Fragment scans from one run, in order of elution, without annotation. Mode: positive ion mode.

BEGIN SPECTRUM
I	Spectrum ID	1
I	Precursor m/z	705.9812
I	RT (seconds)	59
# Ion m/z,I(rel)
582.018,6
602.018,18
622.023,11
643.946,4
644.011,100
645.017,16
685.968,4
705.978,31
END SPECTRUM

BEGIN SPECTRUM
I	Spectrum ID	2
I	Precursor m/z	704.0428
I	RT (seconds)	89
# Ion m/z,I(rel)
84.081,4
582.018,5
602.025,12
603.019,3
643.931,7
644.011,100
645.006,18
646.014,4
685.968,5
END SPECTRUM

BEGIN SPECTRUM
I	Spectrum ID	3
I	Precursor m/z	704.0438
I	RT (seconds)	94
# Ion m/z,I(rel)
602.027,21
644.013,100
645.015,23
685.974,7
END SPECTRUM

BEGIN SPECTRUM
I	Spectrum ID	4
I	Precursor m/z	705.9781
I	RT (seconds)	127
# Ion m/z,I(rel)
602.020,16
603.025,4
643.909,3
644.010,100
645.014,14
685.984,4
705.983,35
END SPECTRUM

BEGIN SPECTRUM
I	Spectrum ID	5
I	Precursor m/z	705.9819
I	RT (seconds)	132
# Ion m/z,I(rel)
602.018,6
622.028,3
643.864,3
644.011,100
645.012,12
705.979,23
END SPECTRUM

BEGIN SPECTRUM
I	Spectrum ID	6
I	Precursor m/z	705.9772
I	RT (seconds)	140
# Ion m/z,I(rel)
602.022,19
603.023,4
643.920,4
644.010,100
645.013,15
685.978,3
705.986,31
END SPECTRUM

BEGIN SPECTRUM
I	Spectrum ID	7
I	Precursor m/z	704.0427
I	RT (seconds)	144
# Ion m/z,I(rel)
582.025,3
602.026,14
644.011,100
645.012,11
685.976,3
END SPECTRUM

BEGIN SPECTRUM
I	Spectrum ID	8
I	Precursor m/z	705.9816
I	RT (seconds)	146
# Ion m/z,I(rel)
84.961,4
602.021,9
644.012,100
645.018,14
705.981,30
END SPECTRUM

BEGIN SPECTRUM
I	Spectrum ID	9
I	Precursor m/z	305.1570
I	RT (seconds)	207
# Ion m/z,I(rel)
137.059,3
156.013,4
184.007,6
198.021,7
202.013,8
240.031,5
244.028,11
268.030,3
305.156,100
END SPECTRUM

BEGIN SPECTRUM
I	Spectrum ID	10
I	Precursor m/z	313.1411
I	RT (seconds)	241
# Ion m/z,I(rel)
126.045,10
139.052,28
145.016,18
148.058,16
152.061,10
160.057,27
161.065,61
163.027,23
166.058,12
174.072,15
181.039,16
183.078,14
188.070,8
189.044,25
203.076,6
204.083,7
207.053,42
225.066,6
225.090,6
233.071,34
238.099,11
247.102,13
251.080,39
260.111,14
269.114,30
277.098,36
291.129,54
313.142,100
END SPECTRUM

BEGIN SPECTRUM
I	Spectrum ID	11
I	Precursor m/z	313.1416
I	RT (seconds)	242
# Ion m/z,I(rel)
69.034,8
118.998,9
137.010,6
138.045,6
139.052,27
145.019,12
148.059,10
160.058,7
161.066,29
163.028,24
166.058,6
174.073,8
181.040,23
188.069,8
189.044,23
193.064,6
207.054,38
225.065,8
225.090,13
233.070,24
238.094,9
247.104,12
251.079,35
269.117,14
277.095,24
278.095,7
291.129,44
313.142,100
END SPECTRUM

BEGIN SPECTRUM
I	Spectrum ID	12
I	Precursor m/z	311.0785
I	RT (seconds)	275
# Ion m/z,I(rel)
92.049,20
108.044,38
127.049,4
141.053,4
154.060,10
155.068,8
156.010,40
156.076,100
157.079,6
173.057,7
218.022,8
230.078,5
245.101,12
311.079,19
END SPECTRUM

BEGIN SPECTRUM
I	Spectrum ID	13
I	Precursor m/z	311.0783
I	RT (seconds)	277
# Ion m/z,I(rel)
92.049,22
108.044,38
127.050,4
141.053,4
154.060,10
155.067,7
156.010,41
156.076,100
157.079,7
173.057,8
218.021,7
230.077,3
245.102,11
311.078,19
END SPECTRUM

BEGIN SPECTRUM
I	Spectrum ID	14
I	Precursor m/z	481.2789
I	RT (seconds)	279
# Ion m/z,I(rel)
73.027,6
81.033,5
87.044,27
89.059,100
91.047,9
95.049,9
99.044,11
102.066,5
111.043,15
113.059,17
131.067,6
133.085,80
134.089,6
137.059,18
155.069,20
175.094,6
177.111,25
195.121,5
199.097,5
207.053,6
233.069,5
251.077,6
277.091,6
287.144,5
305.157,4
393.204,8
437.232,11
479.382,6
END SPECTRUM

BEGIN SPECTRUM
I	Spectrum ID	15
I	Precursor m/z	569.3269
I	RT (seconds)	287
# Ion m/z,I(rel)
87.043,19
89.059,76
95.049,6
99.044,6
111.043,9
113.058,7
131.069,7
133.085,100
134.088,7
137.059,9
155.069,10
175.094,5
177.111,33
195.121,5
199.094,7
217.103,5
221.136,5
239.146,5
243.120,4
261.127,6
305.153,8
349.179,10
393.205,15
437.231,21
481.257,24
482.261,5
525.282,24
526.287,5
END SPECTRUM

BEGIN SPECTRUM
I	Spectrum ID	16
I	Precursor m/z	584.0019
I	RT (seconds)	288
# Ion m/z,I(rel)
87.044,19
89.059,82
95.049,5
99.043,6
111.043,9
113.059,7
131.068,7
133.084,100
134.088,8
137.059,9
155.069,10
175.095,6
177.110,33
199.094,5
221.136,6
239.146,5
243.119,4
261.128,6
287.145,5
305.155,9
349.181,10
393.204,14
437.231,18
481.255,23
482.260,5
525.282,24
569.308,22
570.312,5
END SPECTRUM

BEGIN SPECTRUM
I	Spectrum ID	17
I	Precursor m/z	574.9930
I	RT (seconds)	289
# Ion m/z,I(rel)
87.044,18
89.059,78
95.049,7
111.044,11
113.060,9
133.084,100
134.088,7
137.058,11
144.076,10
155.070,7
177.110,36
195.121,7
217.101,7
221.137,7
243.119,6
261.128,11
277.095,6
305.154,18
349.180,22
393.204,32
437.230,39
438.235,8
481.256,48
482.261,10
525.282,47
526.286,12
569.309,42
570.314,11
END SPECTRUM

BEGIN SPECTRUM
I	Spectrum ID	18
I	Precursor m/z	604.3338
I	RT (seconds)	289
# Ion m/z,I(rel)
87.043,17
89.059,85
111.042,7
113.057,8
133.084,100
134.087,7
137.057,10
144.075,11
155.068,10
177.109,39
221.135,9
261.127,13
287.141,7
305.152,15
349.178,23
393.202,30
437.229,44
438.232,7
481.254,53
482.257,11
525.279,59
526.282,13
569.305,50
570.308,14
END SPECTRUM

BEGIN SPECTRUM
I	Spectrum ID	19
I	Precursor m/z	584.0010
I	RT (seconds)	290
# Ion m/z,I(rel)
87.043,20
89.059,81
90.062,5
95.047,6
111.042,9
113.058,7
131.068,7
133.084,100
134.088,7
137.058,9
155.068,7
177.110,33
195.119,5
199.094,5
221.135,7
239.144,5
251.077,5
305.152,6
349.176,7
393.204,9
437.228,14
481.253,20
525.279,20
526.284,6
560.288,5
567.283,5
569.305,15
570.306,5
END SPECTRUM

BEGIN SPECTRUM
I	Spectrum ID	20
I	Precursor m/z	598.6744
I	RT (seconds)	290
# Ion m/z,I(rel)
87.043,20
89.058,71
99.042,4
102.066,4
111.042,9
113.058,6
131.068,9
133.084,100
134.087,7
137.058,10
155.068,10
175.093,5
177.109,36
199.093,4
221.135,6
239.145,4
243.118,4
261.127,4
283.171,4
305.152,7
349.178,9
393.202,11
437.228,15
481.254,20
525.277,22
526.281,5
569.305,19
570.308,4
END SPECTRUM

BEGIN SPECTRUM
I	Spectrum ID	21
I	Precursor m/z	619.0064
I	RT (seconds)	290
# Ion m/z,I(rel)
87.043,15
89.059,79
133.084,100
144.075,9
155.068,9
177.109,43
221.135,9
261.127,10
305.153,16
331.168,8
349.178,23
393.203,30
393.964,9
437.229,37
438.231,8
455.978,8
475.987,10
477.982,22
481.253,54
482.257,12
525.280,61
526.282,16
539.996,50
558.007,19
569.305,52
570.309,15
613.329,38
614.334,12
END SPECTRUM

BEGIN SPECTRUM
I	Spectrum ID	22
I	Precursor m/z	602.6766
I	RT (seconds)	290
# Ion m/z,I(rel)
87.043,18
89.059,77
111.042,8
113.058,7
131.068,7
133.084,100
134.087,9
137.057,9
144.076,9
155.068,8
177.109,38
221.134,7
243.118,5
261.125,7
287.145,5
305.154,13
349.176,16
393.202,22
419.220,5
437.228,26
438.233,6
481.254,34
482.255,9
525.279,43
526.282,12
569.304,35
570.308,11
END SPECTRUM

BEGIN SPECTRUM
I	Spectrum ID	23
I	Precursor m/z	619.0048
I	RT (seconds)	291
# Ion m/z,I(rel)
87.043,22
89.058,81
111.042,9
133.083,100
144.075,10
177.108,39
261.124,10
305.150,14
349.176,22
393.200,27
393.961,13
413.967,10
415.962,11
437.226,38
438.228,8
455.976,11
475.980,15
477.977,27
481.251,50
482.253,11
525.276,56
526.280,15
539.993,73
558.003,27
569.300,50
570.305,12
613.327,35
614.331,11
END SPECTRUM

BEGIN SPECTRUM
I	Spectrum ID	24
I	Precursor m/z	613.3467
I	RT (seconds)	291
# Ion m/z,I(rel)
87.042,19
89.058,67
99.042,4
111.041,6
113.058,6
124.078,4
131.067,7
133.083,100
134.086,5
137.057,7
144.074,6
155.067,6
175.093,7
177.108,33
199.091,4
221.133,5
305.149,6
349.175,9
393.201,10
419.218,4
437.227,15
481.251,19
482.256,5
525.275,21
526.279,5
569.302,19
570.305,5
589.301,5
END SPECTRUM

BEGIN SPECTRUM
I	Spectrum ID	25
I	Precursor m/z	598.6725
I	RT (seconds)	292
# Ion m/z,I(rel)
87.043,22
89.058,78
95.047,6
102.065,4
111.042,6
113.058,6
131.067,8
133.083,100
134.087,8
137.057,8
144.075,5
155.067,7
175.093,6
177.108,32
199.093,4
221.131,6
251.075,4
277.089,5
305.151,6
349.175,10
393.200,11
437.224,13
481.251,18
525.277,20
569.301,16
574.623,5
574.962,6
581.954,6
END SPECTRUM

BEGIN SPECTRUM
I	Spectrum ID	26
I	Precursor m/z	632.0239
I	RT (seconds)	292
# Ion m/z,I(rel)
87.043,18
89.058,80
113.058,9
131.068,7
133.083,100
134.087,8
137.057,9
144.074,11
155.066,9
166.087,7
177.108,45
221.134,8
261.124,10
287.142,7
305.149,9
349.175,20
393.200,27
437.225,32
481.251,44
482.253,10
525.276,50
526.279,14
569.301,50
570.304,12
613.327,39
614.331,13
END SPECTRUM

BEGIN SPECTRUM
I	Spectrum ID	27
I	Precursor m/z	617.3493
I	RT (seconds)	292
# Ion m/z,I(rel)
87.042,20
89.058,71
111.042,9
113.056,8
131.067,7
133.083,100
134.087,8
137.057,8
144.073,8
155.067,7
177.108,37
221.133,6
261.125,8
305.151,13
349.176,16
393.201,21
437.226,27
477.978,11
481.251,38
482.254,8
525.275,37
526.280,8
539.994,32
558.002,10
569.302,35
570.304,9
613.326,26
614.330,8
END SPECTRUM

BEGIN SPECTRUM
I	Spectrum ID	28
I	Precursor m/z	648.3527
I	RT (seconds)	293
# Ion m/z,I(rel)
87.042,16
89.058,77
111.042,8
113.058,6
131.068,7
133.083,100
134.085,6
137.056,7
144.074,12
155.066,8
166.086,7
175.093,6
177.108,35
221.133,7
305.148,11
349.175,17
393.201,24
419.214,6
437.225,32
438.228,6
481.250,42
482.253,9
525.275,52
526.280,11
569.301,49
570.305,14
613.326,41
614.328,11
END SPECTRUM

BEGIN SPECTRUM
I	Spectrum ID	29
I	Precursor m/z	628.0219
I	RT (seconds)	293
# Ion m/z,I(rel)
87.043,16
89.058,69
99.041,6
111.041,7
113.058,6
131.067,11
133.083,100
134.086,7
137.056,8
144.075,5
155.067,8
175.093,6
177.108,40
221.134,5
239.144,5
305.152,6
349.175,12
393.200,13
437.225,16
481.251,21
525.275,26
526.279,7
569.301,26
570.304,6
603.974,6
604.310,5
611.304,7
613.326,16
END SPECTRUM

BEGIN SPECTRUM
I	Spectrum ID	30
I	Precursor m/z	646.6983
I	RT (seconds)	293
# Ion m/z,I(rel)
87.042,20
89.058,72
111.042,7
113.057,7
133.083,100
134.086,7
144.074,9
155.066,7
166.086,6
175.092,5
177.108,36
199.092,6
221.133,8
243.117,6
261.124,7
305.150,12
349.175,18
393.199,22
437.225,28
438.229,7
481.249,38
482.256,10
525.275,43
526.280,13
569.301,41
570.305,12
613.323,33
614.328,9
END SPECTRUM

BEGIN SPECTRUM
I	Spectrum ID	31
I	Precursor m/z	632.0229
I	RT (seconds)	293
# Ion m/z,I(rel)
87.042,17
89.058,72
111.041,8
113.057,9
131.067,10
133.083,100
134.086,8
137.058,8
144.074,7
155.067,9
175.093,8
177.108,38
221.132,7
239.143,7
261.124,8
305.150,11
331.166,8
349.175,17
393.199,20
437.224,29
481.249,33
482.251,8
525.275,39
526.279,10
569.300,37
570.304,12
613.327,31
614.331,7
END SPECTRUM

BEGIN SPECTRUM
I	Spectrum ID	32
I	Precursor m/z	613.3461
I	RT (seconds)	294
# Ion m/z,I(rel)
87.043,20
89.058,69
91.045,6
111.041,7
113.057,7
131.067,7
133.083,100
134.086,7
137.056,8
155.068,11
175.093,7
177.108,35
178.111,6
221.131,7
277.089,7
305.150,9
349.175,12
393.201,15
437.223,19
481.251,18
525.275,27
526.282,7
569.301,27
570.302,11
589.298,12
589.640,8
596.633,8
596.961,7
END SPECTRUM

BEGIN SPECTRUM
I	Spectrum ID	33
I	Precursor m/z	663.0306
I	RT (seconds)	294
# Ion m/z,I(rel)
87.043,13
89.058,73
131.067,6
133.083,100
134.086,6
137.057,6
144.074,8
155.067,7
175.092,5
177.109,35
261.125,9
305.151,10
331.165,5
349.176,17
393.201,24
437.225,30
438.229,6
481.251,39
482.256,7
525.277,45
526.280,11
541.167,5
569.302,45
570.304,11
613.328,32
614.330,10
657.352,27
658.352,7
END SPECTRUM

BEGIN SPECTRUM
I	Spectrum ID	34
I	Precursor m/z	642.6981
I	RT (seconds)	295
# Ion m/z,I(rel)
87.043,19
89.058,64
99.042,5
111.042,6
113.058,7
133.083,100
134.086,6
137.056,8
155.068,7
175.091,6
177.108,36
199.092,6
239.145,6
243.118,5
261.124,5
277.091,5
305.150,5
349.177,10
393.199,11
437.228,16
481.252,17
525.277,23
526.275,5
569.302,24
613.327,16
618.654,8
618.985,6
625.977,8
END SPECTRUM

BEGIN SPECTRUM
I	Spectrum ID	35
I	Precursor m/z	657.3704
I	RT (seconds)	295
# Ion m/z,I(rel)
87.043,15
89.058,63
131.067,8
133.083,100
134.087,7
137.055,5
144.073,7
155.068,7
175.092,5
177.108,40
221.133,8
287.141,5
305.152,10
327.192,6
349.176,10
393.199,15
437.227,18
481.251,25
482.252,5
525.276,29
526.281,7
541.163,7
569.303,25
570.304,6
613.326,22
614.334,5
633.327,8
633.665,7
END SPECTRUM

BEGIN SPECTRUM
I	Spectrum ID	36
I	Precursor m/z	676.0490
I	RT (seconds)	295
# Ion m/z,I(rel)
87.043,18
89.058,73
111.041,14
131.068,9
133.083,100
134.087,8
137.056,9
144.075,10
155.066,9
177.109,48
221.132,9
305.151,11
349.177,15
393.201,23
437.226,32
481.250,38
482.260,9
525.278,45
526.283,14
569.302,48
570.305,13
613.327,39
614.331,13
657.356,26
673.101,9
673.854,10
674.109,10
674.361,9
END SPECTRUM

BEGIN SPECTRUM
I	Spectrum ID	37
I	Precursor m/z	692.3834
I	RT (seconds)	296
# Ion m/z,I(rel)
87.043,14
89.059,87
99.043,7
111.043,9
113.058,9
131.068,11
133.084,100
134.087,8
137.057,9
144.074,12
166.089,8
175.094,7
177.109,48
221.135,12
305.152,13
349.176,13
393.203,20
437.231,28
481.255,39
482.257,10
525.279,44
526.284,15
569.305,46
570.311,12
613.331,39
614.335,14
657.358,29
658.356,10
END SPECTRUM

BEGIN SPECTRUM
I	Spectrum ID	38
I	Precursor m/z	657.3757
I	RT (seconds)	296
# Ion m/z,I(rel)
87.043,21
89.059,61
111.042,7
113.057,8
131.068,8
133.084,100
137.058,7
144.075,8
155.068,7
175.092,8
177.110,38
221.137,7
261.126,7
305.151,9
349.179,8
393.201,11
437.229,21
481.254,27
482.259,9
525.279,35
526.283,9
541.173,7
569.303,35
570.306,7
613.332,24
633.332,8
633.666,7
640.991,8
END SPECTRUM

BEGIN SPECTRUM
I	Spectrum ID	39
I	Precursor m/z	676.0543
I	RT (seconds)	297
# Ion m/z,I(rel)
87.043,19
89.059,69
113.057,7
133.084,100
137.057,10
155.069,8
175.093,9
177.109,44
221.137,7
305.150,11
349.178,15
393.204,18
437.230,26
438.231,7
481.256,33
482.258,9
525.280,41
526.284,12
569.305,40
570.307,12
613.333,30
614.337,9
657.354,22
658.363,9
672.858,11
673.859,13
674.114,10
674.358,9
END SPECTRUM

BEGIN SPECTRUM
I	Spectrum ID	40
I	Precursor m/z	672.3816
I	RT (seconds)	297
# Ion m/z,I(rel)
87.044,19
89.059,89
113.058,11
131.067,9
133.084,100
134.088,6
137.057,7
144.075,7
155.068,10
175.093,7
177.110,44
221.136,7
261.129,9
283.169,8
305.152,13
349.178,18
393.203,21
437.229,27
481.254,34
482.256,9
525.279,41
526.283,11
569.306,42
570.310,11
613.331,26
614.332,11
655.336,8
657.357,19
END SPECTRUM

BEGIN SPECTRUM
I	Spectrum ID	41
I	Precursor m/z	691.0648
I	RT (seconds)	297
# Ion m/z,I(rel)
87.043,18
89.059,70
113.059,8
131.068,8
133.084,100
144.076,13
166.087,8
177.110,41
221.135,8
261.124,8
283.172,8
287.143,8
305.149,9
349.178,20
393.203,25
437.228,30
438.231,8
463.247,8
481.256,37
482.260,11
525.278,47
526.285,11
569.305,42
570.306,16
613.329,44
614.331,12
657.356,30
658.358,9
END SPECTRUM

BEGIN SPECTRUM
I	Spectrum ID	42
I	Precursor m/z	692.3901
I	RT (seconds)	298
# Ion m/z,I(rel)
87.043,19
89.059,75
111.043,8
131.069,10
133.085,100
137.058,7
144.076,9
175.095,10
177.111,41
261.128,9
305.153,13
349.178,17
393.204,29
394.208,6
437.232,38
438.235,10
459.274,6
481.256,42
482.261,7
525.284,49
526.287,9
569.308,50
570.315,14
613.333,40
614.342,9
657.360,24
690.372,11
690.866,7
END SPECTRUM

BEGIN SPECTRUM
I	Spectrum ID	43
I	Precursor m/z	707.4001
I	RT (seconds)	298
# Ion m/z,I(rel)
87.044,18
89.059,62
113.059,9
133.085,100
134.088,9
137.058,11
144.076,13
177.110,43
221.137,15
261.127,9
305.152,11
349.180,16
393.204,23
437.231,32
481.257,50
482.258,10
525.283,42
526.285,10
569.308,49
570.310,14
613.334,38
614.337,12
657.360,27
658.360,9
701.385,21
705.375,25
705.629,11
705.886,13
END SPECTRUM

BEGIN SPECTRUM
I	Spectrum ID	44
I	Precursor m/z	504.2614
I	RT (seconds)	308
# Ion m/z,I(rel)
137.096,4
147.114,5
159.116,4
171.117,6
185.135,5
199.147,6
201.163,5
213.162,9
221.154,5
247.173,5
311.206,4
335.239,8
337.244,5
353.248,19
354.253,8
355.206,6
355.263,100
356.266,25
371.258,52
372.261,17
373.273,32
374.280,5
389.269,4
411.253,28
424.300,5
429.257,10
479.231,6
502.295,5
END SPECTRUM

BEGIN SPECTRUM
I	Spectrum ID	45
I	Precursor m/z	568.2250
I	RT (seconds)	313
# Ion m/z,I(rel)
355.263,10
393.210,13
411.221,37
412.225,12
429.231,39
430.235,12
447.241,43
448.245,13
465.253,13
466.257,3
491.178,11
509.189,22
510.195,5
527.199,100
528.201,30
529.203,8
545.211,39
546.213,12
547.210,4
END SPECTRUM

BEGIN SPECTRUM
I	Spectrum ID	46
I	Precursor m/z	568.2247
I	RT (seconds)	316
# Ion m/z,I(rel)
355.265,11
373.271,4
393.213,18
394.213,4
411.220,56
412.225,20
429.231,52
430.235,21
447.241,50
448.247,15
465.254,15
466.255,3
491.177,17
492.185,4
509.188,28
510.184,9
527.198,100
528.202,31
529.202,10
543.189,4
545.208,47
546.212,13
547.207,5
END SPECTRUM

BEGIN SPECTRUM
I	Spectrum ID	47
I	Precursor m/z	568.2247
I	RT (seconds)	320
# Ion m/z,I(rel)
182.080,11
355.260,14
356.268,4
373.270,5
393.211,24
411.221,48
412.226,15
427.213,7
429.229,49
430.241,16
445.224,13
447.241,55
448.247,15
465.252,12
471.306,42
472.312,8
491.181,16
509.187,27
510.190,7
527.198,100
528.201,23
529.196,11
543.203,5
545.211,52
546.212,16
547.208,5
553.249,5
565.359,7
END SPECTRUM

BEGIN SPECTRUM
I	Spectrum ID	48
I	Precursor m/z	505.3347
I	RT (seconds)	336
# Ion m/z,I(rel)
227.145,5
355.263,51
356.263,17
373.276,12
445.205,6
447.241,5
465.255,4
481.249,4
503.323,5
505.334,100
END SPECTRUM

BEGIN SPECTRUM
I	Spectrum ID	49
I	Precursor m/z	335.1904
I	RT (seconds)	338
# Ion m/z,I(rel)
110.977,5
146.995,2
157.015,2
161.015,2
227.145,4
263.103,3
277.115,2
317.179,33
318.186,5
319.186,3
333.175,3
335.189,100
END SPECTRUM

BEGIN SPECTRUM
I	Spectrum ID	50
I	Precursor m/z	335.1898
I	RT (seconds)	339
# Ion m/z,I(rel)
128.986,5
133.988,3
146.985,2
190.050,2
296.128,3
317.179,28
318.185,4
333.171,2
335.189,100
END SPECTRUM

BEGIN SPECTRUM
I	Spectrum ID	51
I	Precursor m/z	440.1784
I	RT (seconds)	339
# Ion m/z,I(rel)
265.111,5
317.179,33
318.183,9
335.190,100
336.193,21
337.194,3
353.200,52
354.205,9
END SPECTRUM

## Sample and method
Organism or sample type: Mus musculus
Acquired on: maXis
Preparation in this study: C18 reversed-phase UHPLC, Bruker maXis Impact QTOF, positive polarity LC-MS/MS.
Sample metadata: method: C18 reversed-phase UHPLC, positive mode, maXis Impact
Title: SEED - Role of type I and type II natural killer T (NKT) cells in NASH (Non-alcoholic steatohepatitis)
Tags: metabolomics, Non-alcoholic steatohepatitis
